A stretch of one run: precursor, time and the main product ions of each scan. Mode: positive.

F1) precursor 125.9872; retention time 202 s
74.9985 86
81.0473 51
84.9597 999
95.0638 52
97.0313 66
97.0465 59
99.0438 59
102.9705 57
114.0449 57
123.0399 52

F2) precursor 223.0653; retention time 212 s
121.0915 353
126.9741 394
135.0151 373
139.0773 686
191.0030 383
196.0273 424
205.0803 353
209.0120 999
213.0908 373
223.0647 626

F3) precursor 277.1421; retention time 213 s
79.0559 76
104.0836 101
110.0714 76
117.9969 109
121.9961 101
235.0082 84
241.0502 82
243.1689 88
264.2026 78
277.1438 999

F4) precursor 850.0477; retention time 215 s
225.9276 161
239.1266 207
245.9384 238
655.9655 131
675.9795 174
711.8997 120
808.0044 999
808.0768 118
809.0098 420
850.0474 387

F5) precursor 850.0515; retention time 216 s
175.9930 195
228.9116 273
245.9401 112
293.1111 105
320.9137 101
675.9738 110
807.9996 999
809.0009 280
821.7011 112
850.0499 257

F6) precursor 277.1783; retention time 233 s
86.0080 133
147.9854 133
178.8890 144
200.0165 126
211.0128 137
229.9973 155
231.1330 133
249.1127 159
275.2775 222
277.1809 999

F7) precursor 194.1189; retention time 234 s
98.0612 164
119.0847 173
134.0662 164
140.9886 190
143.0055 173
149.9989 156
152.9611 143
158.0696 169
173.0742 169
194.1208 999

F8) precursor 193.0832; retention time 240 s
83.0242 576
116.0010 400
135.0466 999
136.0896 411
147.0818 447
152.9756 494
165.0250 376
171.0492 353
177.0368 353
185.0126 400

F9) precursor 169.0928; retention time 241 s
85.9635 147
91.0580 168
98.9729 154
109.0675 217
111.0816 260
123.0908 144
138.0420 151
138.0783 158
144.0011 172
169.0936 999

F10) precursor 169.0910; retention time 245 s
81.0692 999
84.9579 879
85.9632 551
103.9855 672
116.0012 569
116.9295 638
134.0615 569
147.0292 551
149.9679 603
156.0846 879

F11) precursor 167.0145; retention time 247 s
84.9603 999
95.0275 115
110.1124 94
120.0803 124
124.0885 135
125.9870 577
131.0440 103
139.1255 140
143.9951 266
162.0068 101

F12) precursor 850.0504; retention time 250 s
134.0978 128
227.9292 181
267.0158 107
269.9880 123
274.9857 151
393.1656 98
502.8176 95
807.9988 999
809.0030 246
850.0508 216

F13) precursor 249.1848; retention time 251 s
98.9750 119
109.1055 115
121.0291 133
124.0814 115
160.9925 122
171.0348 133
182.9950 122
195.1356 175
228.0326 122
249.1839 999

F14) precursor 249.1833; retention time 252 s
113.0642 55
166.1358 49
168.0789 53
191.1477 53
192.0764 49
193.1653 62
201.8794 63
208.9958 50
210.0076 50
249.1855 999

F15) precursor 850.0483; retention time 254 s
165.9477 75
228.9104 72
234.9455 70
308.1902 72
313.9947 73
424.0738 79
464.9475 76
675.9786 102
808.0005 999
809.0148 136

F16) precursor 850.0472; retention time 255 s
152.8939 145
227.9243 137
249.0162 105
299.9247 131
339.9397 103
675.9761 125
807.8715 109
807.9974 999
809.0067 274
850.0518 195

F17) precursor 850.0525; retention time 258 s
139.0032 88
163.1070 70
183.9550 73
227.9277 149
248.9322 102
255.1415 74
523.9685 85
675.9871 97
807.9996 999
809.0248 115

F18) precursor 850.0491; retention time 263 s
175.9920 111
228.9165 149
236.1397 108
245.9315 119
299.9339 108
419.1700 102
471.9619 100
655.9748 160
808.0060 999
850.0438 225

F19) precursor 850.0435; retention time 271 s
99.9914 123
119.0765 99
164.0589 108
224.0709 91
228.9081 89
240.8434 89
245.9390 224
543.9508 150
675.9668 125
808.0017 999

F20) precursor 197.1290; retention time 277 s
85.0275 102
85.0989 111
97.0629 108
108.9988 126
114.9711 96
121.0829 114
121.1015 99
180.0177 137
190.9962 111
197.1292 999

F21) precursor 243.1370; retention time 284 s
95.0850 88
109.1019 56
127.0713 72
156.9769 61
161.1006 62
167.0555 75
175.0267 61
175.2136 67
207.0454 54
243.1366 999

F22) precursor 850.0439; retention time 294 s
126.9993 113
207.9539 96
211.0926 96
226.8142 96
227.9270 113
296.1493 106
509.3181 117
807.9987 999
809.0037 108
850.0511 213

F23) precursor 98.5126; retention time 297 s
77.9984 297
83.0856 87
87.0051 999
96.0087 174

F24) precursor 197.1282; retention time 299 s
101.0594 161
113.0603 211
115.9585 336
136.0746 151
151.0088 221
157.0184 161
173.0068 161
174.9109 181
181.0353 211
197.1301 999

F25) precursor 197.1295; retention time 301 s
95.0876 133
98.0582 136
115.9589 146
126.9635 136
140.9516 139
144.0495 143
157.0136 190
165.0795 139
179.1093 150
197.1290 999

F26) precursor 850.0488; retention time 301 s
233.9858 133
245.9377 115
299.2580 117
346.9524 160
476.2285 115
583.9865 157
675.9877 365
807.9970 999
809.0038 346
850.0588 256

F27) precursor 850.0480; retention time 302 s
123.0420 121
132.9923 120
139.0082 97
175.9887 98
230.9265 102
317.9405 85
563.9702 84
808.0037 999
809.0110 244
850.0402 159

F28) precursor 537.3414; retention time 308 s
95.0505 78
137.0641 105
149.0560 76
153.0519 84
153.1333 76
257.1050 74
326.1413 74
388.0075 103
465.4998 80
537.3402 999

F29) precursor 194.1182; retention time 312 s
85.0256 95
98.0623 66
111.0905 88
134.0222 76
135.0444 63
135.1203 68
165.1371 88
170.9589 44
178.1431 80
194.1210 999

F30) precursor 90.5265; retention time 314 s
77.9999 336
78.9980 298
79.0211 210
82.9968 193
86.0169 172
87.0035 999
88.0242 147

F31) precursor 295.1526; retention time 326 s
97.0657 170
97.0976 166
123.0818 255
124.0892 174
161.0261 197
173.0224 177
224.7608 174
237.1055 170
293.1396 324
295.1514 999

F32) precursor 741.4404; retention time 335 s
101.0637 36
123.0817 43
125.0610 34
155.0358 34
179.0385 36
271.1197 37
295.1486 42
418.8608 43
419.4918 43
741.4376 999

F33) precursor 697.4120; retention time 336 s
83.0501 19
123.0444 35
147.1226 20
223.1014 38
251.0904 21
357.1831 31
359.1795 25
493.1811 30
693.4595 20
697.4151 999

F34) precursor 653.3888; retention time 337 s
102.1316 30
123.0828 48
151.0057 39
183.0641 32
193.0837 34
226.9465 34
245.0889 33
269.1348 30
277.1444 32
653.3890 999

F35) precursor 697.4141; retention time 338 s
123.0427 62
139.0071 101
179.0721 54
181.0859 68
195.9803 49
197.0629 53
352.1825 58
352.2148 53
567.2350 53
697.4138 999

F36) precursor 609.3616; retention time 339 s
153.0522 28
197.0847 30
211.1003 31
253.1047 31
327.1388 30
375.2255 29
563.3492 29
607.3040 36
607.3539 32
609.3635 999

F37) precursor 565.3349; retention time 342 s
97.0652 131
134.9212 55
159.0434 56
189.0418 62
197.0793 56
282.0494 51
306.8814 50
315.1390 72
563.3292 67
565.3346 999

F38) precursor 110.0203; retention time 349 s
77.9995 277
79.0178 62
83.9979 83
87.0045 999
88.0045 123
96.0095 162
97.0127 206
98.0094 92
100.0157 114
106.0162 185

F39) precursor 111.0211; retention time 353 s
79.0006 168
82.9980 168
83.9985 204
87.0043 999
88.0045 445
89.0030 211
96.0105 247
97.0101 500
97.9989 138
100.0148 148

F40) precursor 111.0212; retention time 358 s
79.0001 358
87.0049 496
88.0056 999
96.0110 327
97.0106 633
97.9998 245
99.0132 466
105.0160 104
106.0144 132
109.0202 193

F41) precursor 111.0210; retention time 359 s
77.9995 883
78.9996 414
79.9967 120
87.0051 999
88.0053 698
89.0026 212
97.0092 342
98.0083 243
99.0127 147
106.0154 133

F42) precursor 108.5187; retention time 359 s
77.0002 101
77.9987 124
82.9976 92
86.0258 43
87.0036 999
88.0065 127
89.9712 98
96.0109 156
98.0139 243
99.0283 136

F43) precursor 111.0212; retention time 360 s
77.9992 227
82.9967 150
83.9996 141
87.0044 999
88.0049 325
96.0104 141
97.0097 428
97.0661 98
98.9632 116
106.0144 176

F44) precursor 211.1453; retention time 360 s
84.9591 88
86.0970 255
87.1041 106
98.0617 110
114.0965 151
125.0646 79
147.0853 99
149.0957 99
153.1076 95
211.1469 999

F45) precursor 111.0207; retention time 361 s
77.9989 459
78.9985 323
83.9971 133
87.0038 999
88.0058 320
89.0041 145
96.0092 226
97.0082 543
106.0154 223
107.0130 214

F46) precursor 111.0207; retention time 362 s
77.9996 188
78.9986 273
79.9972 284
83.9964 409
84.9965 254
87.0056 568
88.0040 999
96.0098 328
97.0121 640
98.0044 185

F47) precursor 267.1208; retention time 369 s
92.0508 132
97.1027 109
113.0619 136
129.0226 151
141.0518 128
143.1008 140
209.0195 147
211.0928 128
221.1550 143
267.1238 999

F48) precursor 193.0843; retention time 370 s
94.9445 351
99.0437 318
112.0474 472
116.9865 439
124.0671 439
125.1359 461
135.0437 999
159.1132 395
174.0655 362
193.0811 889

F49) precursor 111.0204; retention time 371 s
78.9997 449
79.9978 246
83.9967 214
87.0043 346
88.0048 638
89.0015 229
97.0096 999
98.0052 311
99.0132 146
106.0148 412

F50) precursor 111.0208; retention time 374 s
79.0002 279
79.9970 271
83.9980 126
87.0053 695
88.0044 907
89.0036 155
96.0102 322
97.0098 999
98.0058 326
106.0114 141

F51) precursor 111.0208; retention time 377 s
77.9968 228
83.9972 106
84.9962 115
87.0042 316
88.0062 999
90.0043 154
97.0084 246
98.0068 273
100.0126 337
109.0637 95

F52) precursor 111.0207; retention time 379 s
77.9998 317
79.0001 629
83.9984 127
87.0033 438
88.0043 999
89.0024 115
96.0100 107
97.0095 793
98.0056 518
106.0160 261

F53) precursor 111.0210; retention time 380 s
77.9979 140
78.9994 136
87.0043 605
88.0044 999
93.0026 141
96.0102 239
97.0095 898
98.0039 385
99.0122 117
106.0163 209

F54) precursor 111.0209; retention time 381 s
78.9997 534
82.9975 142
83.9986 151
87.0054 419
88.0051 999
89.0045 207
96.0108 190
97.0104 744
98.0099 270
106.0162 348

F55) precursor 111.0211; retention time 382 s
78.9996 292
83.9983 472
87.0051 938
88.0049 826
89.0008 326
94.0003 160
96.0098 163
97.0108 999
98.0026 408
106.0155 265

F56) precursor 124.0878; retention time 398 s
101.9496 94
124.0873 999

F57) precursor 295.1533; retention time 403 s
97.0695 148
123.0424 209
123.0588 236
123.0818 305
145.1003 153
235.1717 161
277.1944 157
293.1421 222
293.1730 257
295.1505 999

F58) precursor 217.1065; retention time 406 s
80.9503 100
95.0860 161
131.0518 168
131.0843 132
151.9364 93
176.9536 165
189.0405 50
190.0704 122
217.1041 999

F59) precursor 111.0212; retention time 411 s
78.9998 407
83.9950 98
87.0030 104
88.0043 999
89.0025 163
97.0097 929
98.0056 295
100.0130 82
106.0153 152
109.0223 73

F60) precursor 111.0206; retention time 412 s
78.9990 310
79.9977 72
83.9972 162
87.0040 167
88.0050 999
89.0024 298
97.0103 560
98.0005 259
100.0126 78
106.0152 164

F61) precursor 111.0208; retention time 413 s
78.9988 451
79.9972 158
83.9966 150
87.0045 283
88.0053 999
97.0096 950
98.0065 260
100.0127 174
106.0149 140
109.0205 134

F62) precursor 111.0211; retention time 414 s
78.9999 419
79.9982 169
83.9976 57
88.0046 999
89.0028 144
97.0101 518
98.0056 335
106.0142 87
107.0111 87
109.0186 65

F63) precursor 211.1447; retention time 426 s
85.0649 80
86.0973 197
97.0660 147
110.0927 110
151.1108 167
153.0524 115
169.0786 87
183.1529 85
197.9708 82
211.1463 999

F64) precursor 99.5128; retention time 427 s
79.0004 301
83.0855 151
88.0053 999
93.9986 278
96.9673 119
97.0105 95
98.0075 380

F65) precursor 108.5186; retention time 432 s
82.9983 999
83.9970 956

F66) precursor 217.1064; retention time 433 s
86.0975 154
86.9266 111
132.9873 90
133.9282 218
134.9308 154
146.9917 124
152.0723 132
157.0241 175
191.9507 128
217.1059 999

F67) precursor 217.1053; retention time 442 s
118.0944 55
133.9305 146
145.1011 122
153.9313 116
161.1253 91
206.9925 155
217.1067 999

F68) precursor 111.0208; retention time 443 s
79.0004 459
79.9977 140
83.9964 114
88.0047 999
89.0036 200
91.0089 63
97.0100 900
98.0045 374
100.0137 70
106.0158 328

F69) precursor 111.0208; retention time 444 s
78.9991 474
83.9964 141
88.0049 999
89.0035 123
97.0105 940
98.0052 297
100.0148 68
101.0114 87
106.0151 403
109.0180 197

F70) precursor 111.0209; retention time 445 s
77.9995 120
78.9997 267
79.9969 144
88.0053 744
97.0102 999
98.0008 204
100.0117 147
101.0113 105
106.0155 322
109.0180 96

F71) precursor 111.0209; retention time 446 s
78.9994 395
88.0047 999
89.0033 220
94.0016 75
97.0107 992
98.0056 327
100.0129 269
106.0141 238
107.0120 120
109.0193 128

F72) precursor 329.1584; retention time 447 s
121.0613 193
123.0388 195
125.0216 175
137.0603 236
169.0914 119
183.0610 197
189.1292 156
197.0805 212
255.1234 220
329.1572 999

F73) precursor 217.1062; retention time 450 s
103.0484 50
106.9478 46
107.1313 72
108.0600 50
158.1571 60
174.9543 53
178.0516 63
194.9954 50
198.1830 46
217.1039 999

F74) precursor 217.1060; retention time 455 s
79.0545 140
88.9718 133
151.9394 117
152.0826 153
162.0400 133
174.9539 137
175.1139 169
199.1297 146
201.0460 124
217.1049 999

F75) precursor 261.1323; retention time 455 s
101.0687 999
116.0836 840
122.1028 477
127.1155 840
184.0597 636
201.1553 545
239.8974 409
247.1006 295

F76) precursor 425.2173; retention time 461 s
95.0862 197
123.0423 206
123.1174 259
137.0625 194
179.1104 181
193.0840 209
209.0786 272
211.0958 172
295.1487 272
425.2155 999

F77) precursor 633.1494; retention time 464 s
195.1066 93
254.1505 113
329.1590 230
345.1573 107
415.1970 86
572.4355 89
631.2802 95
631.3307 166
631.4265 87
633.1555 999

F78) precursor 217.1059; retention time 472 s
119.0855 43
133.9304 105
175.1142 40
181.0867 66
201.1159 49
212.0333 40
217.1080 999

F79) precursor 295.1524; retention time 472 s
109.1008 298
123.0826 246
136.1218 199
153.0928 256
157.1049 204
165.0896 237
169.9861 232
204.1952 204
293.1415 412
295.1514 999

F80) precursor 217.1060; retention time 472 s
125.0548 36
137.0970 93
153.0947 68
156.9935 59
174.9530 50
175.0703 52
189.9847 73
195.9854 55
217.1056 999

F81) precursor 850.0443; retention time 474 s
123.0435 140
221.1173 136
245.9365 160
250.9163 129
341.1660 138
543.9678 127
675.9842 166
808.0048 999
809.0052 218
850.0444 225

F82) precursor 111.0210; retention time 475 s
78.9990 329
79.9984 107
83.9975 134
88.0052 815
89.0039 189
97.0101 999
98.0026 161
100.0150 92
106.0148 371
107.0119 87

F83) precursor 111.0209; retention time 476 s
78.9995 527
84.9929 125
88.0049 999
89.0014 198
93.0058 93
97.0111 570
98.0059 343
100.0131 129
106.0153 172
109.0222 74

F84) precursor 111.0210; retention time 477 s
78.9996 190
80.0002 141
83.9967 158
87.0060 99
88.0047 999
89.0018 209
92.0063 146
97.0097 779
98.0026 339
106.0156 276

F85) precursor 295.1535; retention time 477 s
123.0426 394
139.0835 166
159.1190 129
162.0952 139
207.0567 129
238.1116 187
289.1477 136
293.1372 313
293.1763 272
295.1534 999

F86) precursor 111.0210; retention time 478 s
77.0564 87
78.9841 59
79.0004 378
83.9985 329
88.0055 999
89.0013 133
97.0105 900
98.0039 254
98.9623 79
98.9974 70

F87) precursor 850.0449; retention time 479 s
95.0882 125
165.9473 132
197.0807 109
198.0799 111
299.9287 96
675.9722 238
808.0024 999
808.0712 111
808.9894 192
847.5881 91

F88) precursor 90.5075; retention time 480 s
78.0009 101
83.9786 117
83.9972 133
87.0047 155
88.0045 999
89.0024 117

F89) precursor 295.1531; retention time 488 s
108.0567 263
123.0818 313
149.1350 253
155.1470 253
163.0710 313
177.1242 313
235.0953 343
237.1060 388
293.1736 358
295.1552 999

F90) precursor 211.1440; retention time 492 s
86.1004 93
102.0922 99
109.1038 93
111.0817 109
125.0772 96
152.0682 112
153.0918 125
157.1056 133
183.1534 152
211.1462 999

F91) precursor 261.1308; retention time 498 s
83.0842 95
97.0627 70
99.0462 82
147.0877 118
161.1402 57
213.0704 70
221.0715 59
243.8810 77
261.1314 999

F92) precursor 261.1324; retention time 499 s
75.0675 162
81.0714 128
82.0643 142
99.0797 131
121.0652 138
143.0710 121
155.1099 159
183.1066 152
217.0455 114
261.1307 999

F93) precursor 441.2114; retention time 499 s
123.0423 999
125.0596 260
137.0569 443
167.0291 215
181.0834 508
193.0841 273
221.1230 208
295.1115 211
439.2377 211
441.2071 374

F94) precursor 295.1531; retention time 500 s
137.0603 145
155.1115 180
164.0734 223
193.0777 188
219.0982 200
235.1344 298
237.1220 239
293.1362 439
293.1710 529
295.1502 999

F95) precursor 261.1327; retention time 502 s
116.9834 117
121.1016 144
123.0449 141
186.9901 74
194.0125 114
235.0038 111
245.8715 64
253.8953 107
261.1319 999

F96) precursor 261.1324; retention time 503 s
85.0274 87
99.0423 75
101.0641 85
126.9850 98
127.0690 117
138.0988 75
207.1091 94
208.1442 59
214.9690 94
261.1299 999

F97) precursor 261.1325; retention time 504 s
95.0550 76
97.0667 59
120.0794 48
134.0307 59
167.1096 61
201.0938 48
201.1105 45
222.0862 92
245.2234 67
261.1310 999

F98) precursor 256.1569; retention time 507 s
85.0671 205
121.1031 306
123.0437 244
137.0993 999
157.9820 205
173.0849 258
185.1294 186
187.1015 205
203.0147 191
203.0851 186

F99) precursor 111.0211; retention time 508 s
78.9996 630
79.9971 62
83.9984 112
88.0046 999
89.0027 240
97.0095 607
98.0050 253
106.0151 529
107.0136 95
109.0191 128

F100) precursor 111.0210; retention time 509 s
78.9996 692
80.9950 81
83.9985 203
88.0053 864
89.0028 197
97.0100 999
98.0017 165
106.0180 176
107.0123 111
109.0198 317

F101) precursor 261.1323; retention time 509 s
99.0786 49
109.1022 89
124.0860 62
127.0728 76
143.9700 60
171.0878 87
179.9907 74
185.0824 67
237.0926 100
261.1331 999

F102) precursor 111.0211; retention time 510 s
78.9996 999
79.9971 306
83.9995 213
84.9960 151
88.0042 868
89.0023 262
97.0099 908
98.0036 626
100.0143 122
106.0157 184

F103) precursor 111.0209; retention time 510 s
78.9995 527
83.9967 255
88.0046 627
89.0025 204
97.0103 999
98.0062 199
100.0159 156
101.0123 151
106.0157 425
107.0126 172

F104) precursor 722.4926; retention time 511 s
327.0759 348
383.1396 174
439.2055 345
495.2671 472
607.3924 326
608.3936 155
663.4504 742
664.4563 224
685.4374 999
686.4386 299

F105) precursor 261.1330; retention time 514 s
90.9739 107
111.0422 102
118.9693 93
131.0582 113
141.0574 93
155.1092 90
161.0686 104
202.9943 73
240.8705 68
261.1298 999

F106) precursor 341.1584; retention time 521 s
99.0488 204
109.1014 182
119.0877 247
123.0454 302
137.0546 250
139.0770 355
195.1029 222
225.1148 207
339.1826 197
341.1567 999

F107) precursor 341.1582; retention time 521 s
109.0665 257
125.0213 277
149.0961 298
195.1395 232
209.0837 408
223.0940 383
251.1292 253
267.1210 261
339.1424 265
341.1607 999

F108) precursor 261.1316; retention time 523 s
83.0873 80
121.1073 82
123.0933 62
161.0609 76
171.9690 62
190.0831 64
202.1047 62
216.0533 96
224.1438 86
261.1337 999

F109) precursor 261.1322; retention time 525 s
95.0879 108
123.0790 125
127.0760 128
161.0701 108
165.0902 135
171.0148 118
183.1023 128
189.0667 121
193.0083 114
261.1341 999

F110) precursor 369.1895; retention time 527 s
121.0622 455
123.0437 999
137.0615 573
179.1079 491
183.0672 443
221.1186 591
237.1126 834
253.1046 526
367.1703 520
367.2122 763

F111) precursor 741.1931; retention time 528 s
167.0570 330
221.0891 321
239.0944 328
281.0544 564
299.0609 999
300.0643 470
355.0675 316
359.0309 475
415.0361 353
429.0862 374

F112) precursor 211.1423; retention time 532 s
82.0663 587
86.0964 729
101.0683 587
119.0854 920
135.1197 523
137.0981 682
152.0768 872
153.0901 523
170.1951 999
183.1445 476

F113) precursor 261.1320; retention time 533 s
122.0730 55
122.1036 62
128.0638 59
135.0805 60
184.1031 99
205.0432 60
205.1404 52
241.8840 54
245.1030 73
261.1322 999

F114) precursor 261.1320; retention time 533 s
97.0677 52
101.0602 93
105.0724 45
121.1003 44
183.1098 44
184.1028 47
189.0908 44
231.0125 53
237.8912 45
261.1315 999

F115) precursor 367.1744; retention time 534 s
123.0419 667
164.0809 414
178.9638 296
179.1055 228
181.0854 278
237.1085 289
311.1517 221
365.1577 400
365.1971 999
367.1776 535

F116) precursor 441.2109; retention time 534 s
123.0422 999
123.0795 312
125.0960 334
137.0580 484
195.1007 352
253.1078 431
311.1439 343
439.1910 308
439.2251 620
439.2540 414

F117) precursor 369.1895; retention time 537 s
123.0803 390
137.0592 436
167.0684 306
181.0840 356
193.1211 360
209.0801 253
255.1196 249
367.1725 314
367.2090 402
369.1916 999

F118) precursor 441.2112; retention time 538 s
123.0424 999
137.0587 438
137.0941 300
196.0732 373
207.1009 340
223.0959 261
237.1133 344
251.1236 434
255.1196 319
439.2305 470

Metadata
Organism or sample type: Eggerthella lenta
Instrument: maXis
Preparation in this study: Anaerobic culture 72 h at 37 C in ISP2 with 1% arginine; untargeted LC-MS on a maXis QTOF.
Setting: anaerobic, 37 C
Strain: W1BHI6
Time: 72 h
Method: maXis
Medium: ISP2 with 1% arginine
Data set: UCSF E lenta cultures of 30 isolates
Keywords: culture
